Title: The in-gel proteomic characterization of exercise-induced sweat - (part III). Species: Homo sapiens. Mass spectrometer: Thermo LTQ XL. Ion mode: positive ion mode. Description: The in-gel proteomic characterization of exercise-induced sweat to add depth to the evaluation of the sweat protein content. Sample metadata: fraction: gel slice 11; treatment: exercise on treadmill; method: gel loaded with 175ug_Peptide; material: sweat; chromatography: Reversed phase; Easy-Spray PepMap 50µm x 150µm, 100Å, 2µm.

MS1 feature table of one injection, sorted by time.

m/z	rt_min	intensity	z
844.815	14.05	6.9e3	-
442.846	14.05	4.7e3	-
672.768	14.05	3.4e3	-
588.837	14.10	6.6e3	-
696.786	14.10	5.7e3	-
488.872	14.10	5.6e3	-
845.791	14.10	5.2e3	-
572.847	14.10	4.4e3	-
410.913	14.10	4.0e3	-
946.801	14.16	5.8e3	-
763.796	14.16	4.9e3	-
578.882	14.16	4.6e3	-
832.760	14.17	5.8e3	-
606.771	14.17	4.3e3	-
542.810	14.17	4.1e3	-
594.851	14.17	3.0e3	-
927.755	14.29	6.5e3	-
907.686	14.29	4.3e3	-
470.885	14.33	6.2e3	-
1147.697	14.33	5.4e3	1
540.814	14.35	6.1e3	-
891.716	14.35	6.1e3	-
587.855	14.35	6.0e3	-
634.804	14.35	5.7e3	-
875.746	14.35	5.6e3	-
560.812	14.35	5.4e3	-
425.959	14.35	5.0e3	-
464.889	14.35	4.0e3	-
816.844	14.35	3.7e3	-
421.861	14.40	5.2e3	-
723.805	14.43	6.0e3	-
569.824	14.43	5.9e3	-
745.786	14.43	5.9e3	-
720.810	14.43	5.7e3	-
881.723	14.43	5.4e3	-
651.867	14.43	4.2e3	-
600.865	14.43	3.6e3	-
468.912	14.46	3.6e3	-
354.895	14.48	3.2e3	-
886.760	14.51	4.7e3	-
770.779	14.51	4.6e3	-
613.751	14.51	3.4e3	-
484.852	14.60	5.3e3	-
669.784	14.62	5.0e3	-
1234.730	14.68	6.4e3	-
494.849	14.68	4.9e3	-
734.844	14.68	4.7e3	-
812.764	14.68	3.1e3	-
540.815	14.71	3.1e3	-
787.750	14.73	4.9e3	-
1108.709	14.73	3.9e3	-
911.782	14.76	5.2e3	-
822.720	14.76	3.9e3	-
696.786	14.78	5.2e3	-
600.865	14.78	4.8e3	-
713.874	14.78	4.4e3	-
615.829	14.78	3.5e3	-
1092.736	14.81	5.6e3	-
781.764	14.81	3.8e3	-
849.739	14.86	4.2e3	-
1521.835	14.86	4.0e3	-
436.870	14.86	3.6e3	-
534.797	14.86	3.3e3	-
749.765	14.89	4.5e3	-
678.786	14.89	3.8e3	-
568.871	14.89	3.6e3	-
687.789	14.89	3.5e3	-
421.862	14.89	3.3e3	-
946.802	14.89	3.2e3	-
878.721	14.95	5.4e3	-
570.828	14.95	4.6e3	-
844.816	14.95	3.6e3	-
446.826	14.95	3.5e3	-
727.781	15.02	5.3e3	-
617.811	15.02	4.3e3	-
561.816	15.08	3.7e3	-
664.731	15.11	4.6e3	-
671.764	15.11	4.3e3	-
631.800	15.11	4.1e3	-
723.806	15.11	3.9e3	-
559.811	15.11	2.8e3	-
801.783	15.14	5.6e3	-
578.821	15.14	3.9e3	-
596.840	15.14	2.8e3	-
517.845	15.17	4.8e3	-
470.886	15.17	3.7e3	-
496.881	15.17	3.5e3	-
1033.712	15.23	3.8e3	-
787.748	15.23	3.7e3	-
800.705	15.23	3.1e3	-
400.861	15.23	2.6e3	-
421.003	15.26	6.1e3	-
442.908	15.26	5.7e3	-
615.830	15.26	5.4e3	-
362.853	15.26	4.7e3	-
569.824	15.26	4.6e3	-
709.816	15.26	3.8e3	-
1014.720	15.26	3.5e3	-
872.703	15.33	4.2e3	-
763.798	15.33	3.8e3	-
